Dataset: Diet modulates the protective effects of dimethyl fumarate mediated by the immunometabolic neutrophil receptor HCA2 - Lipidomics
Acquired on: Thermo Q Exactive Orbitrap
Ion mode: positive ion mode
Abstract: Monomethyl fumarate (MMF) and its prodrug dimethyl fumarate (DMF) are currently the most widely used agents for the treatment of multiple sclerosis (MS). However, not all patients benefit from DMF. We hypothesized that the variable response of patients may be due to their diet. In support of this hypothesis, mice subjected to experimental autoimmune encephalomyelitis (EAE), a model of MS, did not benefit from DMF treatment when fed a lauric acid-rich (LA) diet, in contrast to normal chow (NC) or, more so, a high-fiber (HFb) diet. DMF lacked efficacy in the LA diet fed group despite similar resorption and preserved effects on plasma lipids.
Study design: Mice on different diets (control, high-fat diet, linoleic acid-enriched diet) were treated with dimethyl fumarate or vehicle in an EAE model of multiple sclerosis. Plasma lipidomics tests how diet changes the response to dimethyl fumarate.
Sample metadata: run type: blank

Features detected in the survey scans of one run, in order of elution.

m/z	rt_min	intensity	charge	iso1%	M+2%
696.652	11.61	1.9e4	1	52	-
1013.311	11.61	1.1e4	1	93	51
764.641	11.69	1.3e4	-	-	-
1068.305	11.69	8.6e3	-	-	-
1069.305	11.74	9.3e3	1	67	-
982.262	11.81	1.1e4	1	95	103
794.654	11.84	1.3e4	1	40	-
1004.804	11.94	3.3e4	1	63	20
1236.181	11.94	7.4e3	1	121	78
603.537	11.99	1.6e4	1	41	-
744.558	12.01	2.2e4	1	49	19
766.538	12.01	1.1e4	1	52	-
788.521	12.01	7.5e3	-	-	-
826.681	12.09	1.1e4	1	61	-
1086.165	12.11	9.4e3	1	79	74
705.618	12.19	2.3e4	1	53	-
563.467	12.29	4.0e4	-	-	-
1177.216	12.29	7.9e3	1	83	58
1236.184	12.29	7.8e3	-	-	-
1237.185	12.31	1.1e4	1	100	87
960.776	12.34	4.4e4	1	56	24
618.570	12.36	9.6e3	-	-	-
564.470	12.41	1.7e4	-	-	-
774.602	12.41	1.1e4	1	39	-
922.295	12.44	4.1e4	1	91	76
800.620	12.44	3.8e4	1	51	14
1026.199	12.49	2.4e4	1	93	88
752.644	12.49	1.3e4	1	52	-
735.665	12.51	1.2e4	1	48	-
782.654	12.56	9.3e3	-	-	-
778.657	12.59	8.1e3	-	-	-
949.773	12.61	2.8e4	1	64	20
732.554	12.61	1.0e4	1	51	-
302.938	12.66	2.8e4	-	-	-
1152.279	12.69	1.4e4	-	-	-
1439.343	12.69	1.0e4	-	-	-
1439.596	12.71	1.3e4	-	-	-
758.572	12.71	7.8e3	-	-	-
676.610	12.74	9.7e3	-	-	-
923.770	12.74	8.2e3	-	-	-
1439.846	12.76	2.3e4	-	-	-
591.535	12.76	8.0e3	-	-	-
675.519	12.79	1.6e4	-	-	-
1151.880	12.79	1.6e4	-	-	-
1440.597	12.79	1.2e4	-	-	-
1152.480	12.79	1.0e4	-	-	-
589.482	12.81	4.6e4	1	43	-
1440.094	12.81	2.0e4	-	-	-
1440.347	12.81	1.3e4	-	-	-
1152.080	12.81	1.3e4	-	-	-
429.089	12.81	8.7e3	-	-	-
665.535	12.81	7.7e3	-	-	-
588.534	12.83	1.6e4	-	-	-
503.108	12.83	1.3e4	-	-	-
1152.680	12.83	1.2e4	-	-	-
725.165	12.83	9.8e3	-	-	-
726.166	12.83	8.6e3	-	-	-
772.886	12.83	7.5e3	-	-	-
964.787	12.85	9.5e3	-	-	-
923.819	12.85	9.0e3	-	-	-
605.476	12.88	1.1e4	-	-	-
776.839	12.92	8.1e3	-	-	-
669.556	12.99	3.2e4	1	55	-
647.575	13.02	1.1e4	1	57	-
615.498	13.07	3.1e4	1	39	-
631.576	13.07	9.6e3	-	-	-
577.482	13.09	2.3e4	1	38	-
537.489	13.09	9.1e3	-	-	-
636.559	13.09	8.9e3	-	-	-
846.706	13.09	8.7e3	-	-	-
1176.215	13.12	1.6e4	1	98	85
701.535	13.12	9.5e3	-	-	-
641.514	13.14	3.1e4	1	50	15
702.538	13.14	8.9e3	-	-	-
601.521	13.14	7.9e3	-	-	-
1088.327	13.17	8.6e3	-	-	-
1086.328	13.17	7.6e3	1	94	-
696.579	13.19	8.0e3	-	-	-
872.723	13.24	4.5e4	1	48	18
574.543	13.29	1.0e4	-	-	-
1056.281	13.37	1.2e4	1	87	92
577.482	13.52	3.3e4	1	40	-
792.674	13.52	1.4e4	1	45	-
632.584	13.52	8.0e3	-	-	-
767.604	13.62	1.2e4	1	52	-
1176.214	13.62	9.6e3	1	95	86
493.460	13.64	3.5e4	-	-	-
524.909	13.69	8.1e3	-	-	-
473.435	13.72	8.0e3	-	-	-
407.047	13.74	2.1e4	-	-	-
407.010	13.74	1.0e4	-	-	-
828.696	13.80	3.5e4	1	54	14
560.873	13.87	8.7e3	-	-	-
310.311	13.87	7.6e3	-	-	-
536.891	13.90	7.6e3	-	-	-
658.850	13.90	7.4e3	-	-	-
690.627	13.97	9.2e3	-	-	-
689.535	14.00	1.0e4	-	-	-
967.232	14.02	1.3e4	1	95	44
966.230	14.02	1.3e4	-	-	-
996.315	14.07	4.1e4	1	97	91
603.499	14.10	1.1e4	-	-	-
499.411	14.18	1.0e4	-	-	-
1020.342	14.23	3.5e4	1	98	77
714.592	14.23	1.2e4	1	60	-
784.669	14.35	2.6e4	1	52	-
407.046	14.38	1.4e4	-	-	-
535.471	14.48	1.4e4	-	-	-
938.752	14.48	7.4e3	-	-	-
438.913	14.50	1.9e4	-	-	-
817.214	14.50	9.5e3	-	-	-
936.738	14.50	9.3e3	-	-	-
1068.353	14.55	8.6e3	-	-	-
1821.948	14.57	8.4e3	-	-	-
932.794	14.57	7.7e3	-	-	-
1160.345	14.59	9.0e3	-	-	-
1005.818	14.59	7.9e3	-	-	-
693.565	14.61	7.9e3	-	-	-
1162.343	14.64	9.2e3	-	-	-
977.803	14.66	2.3e4	-	-	-
510.891	14.66	1.5e4	-	-	-
1004.806	14.66	8.8e3	-	-	-
672.863	14.66	8.3e3	-	-	-
482.858	14.66	7.5e3	-	-	-
569.435	14.68	5.1e4	1	33	-
551.505	14.68	1.9e4	1	43	-
475.416	14.68	1.8e4	-	-	-
607.471	14.68	1.0e4	-	-	-
419.352	14.68	8.0e3	-	-	-
646.600	14.71	1.2e4	1	47	-
505.443	14.71	9.1e3	-	-	-
1130.298	14.73	1.3e4	1	99	104
489.429	14.75	7.7e3	-	-	-
577.520	14.83	1.3e4	-	-	-
574.889	14.83	1.2e4	-	-	-
780.673	14.83	9.0e3	-	-	-
638.574	14.88	1.9e4	1	53	-
659.503	14.88	7.9e3	-	-	-
559.508	14.90	3.1e4	1	42	-
603.536	14.90	3.0e4	1	38	-
767.603	14.90	8.9e3	-	-	-
740.642	14.93	1.7e4	1	50	-
698.595	14.93	1.5e4	-	-	-
508.492	14.93	7.8e3	-	-	-
742.622	14.98	9.1e3	-	-	-
703.551	15.02	3.0e4	1	41	-
693.566	15.05	1.8e4	1	45	-
634.512	15.05	9.1e3	-	-	-
628.553	15.07	8.9e3	-	-	-
922.763	15.15	9.1e3	-	-	-
729.567	15.20	8.3e3	-	-	-
510.891	15.20	7.5e3	-	-	-
513.427	15.22	1.5e4	-	-	-
557.493	15.22	7.6e3	-	-	-
1070.334	15.30	4.8e4	1	108	91
605.513	15.30	2.8e4	1	37	-
519.477	15.30	1.1e4	-	-	-
659.525	15.30	7.8e3	-	-	-
568.482	15.35	8.3e3	-	-	-
717.566	15.37	1.5e4	-	-	-
704.618	15.37	8.1e3	-	-	-
521.492	15.39	5.3e4	1	28	-
756.638	15.39	1.4e4	-	-	-
656.893	15.39	9.6e3	-	-	-
485.114	15.39	9.0e3	-	-	-
575.504	15.39	8.0e3	-	-	-
704.897	15.39	7.7e3	-	-	-
1422.985	15.39	7.6e3	-	-	-
913.791	15.42	9.1e3	-	-	-
631.528	15.42	8.9e3	-	-	-
825.521	15.42	8.5e3	-	-	-
1005.822	15.42	8.4e3	-	-	-
589.482	15.42	8.3e3	-	-	-
712.611	15.42	8.1e3	-	-	-
883.864	15.42	8.1e3	-	-	-
1063.782	15.42	7.6e3	-	-	-
547.509	15.44	2.1e4	1	36	-
1110.792	15.44	1.0e4	-	-	-
602.575	15.44	9.5e3	-	-	-
644.497	15.44	8.4e3	-	-	-
710.866	15.44	7.7e3	-	-	-
932.797	15.44	7.6e3	-	-	-
966.827	15.44	7.6e3	-	-	-
549.488	15.52	9.3e3	-	-	-
658.512	15.52	7.8e3	-	-	-
676.558	15.54	8.0e3	-	-	-
681.513	15.57	2.6e4	1	45	-
665.517	15.57	1.1e4	-	-	-
795.636	15.59	1.4e4	1	51	-
605.513	15.64	3.1e4	1	40	-
1235.368	15.64	9.6e3	1	98	-
534.874	15.64	8.1e3	-	-	-
740.847	15.64	7.8e3	-	-	-
628.552	15.66	1.4e4	1	52	-
520.917	15.66	1.2e4	-	-	-
1114.781	15.66	1.1e4	-	-	-
995.797	15.66	9.9e3	-	-	-
981.779	15.66	8.9e3	-	-	-
815.876	15.66	7.9e3	-	-	-
939.763	15.66	7.9e3	-	-	-
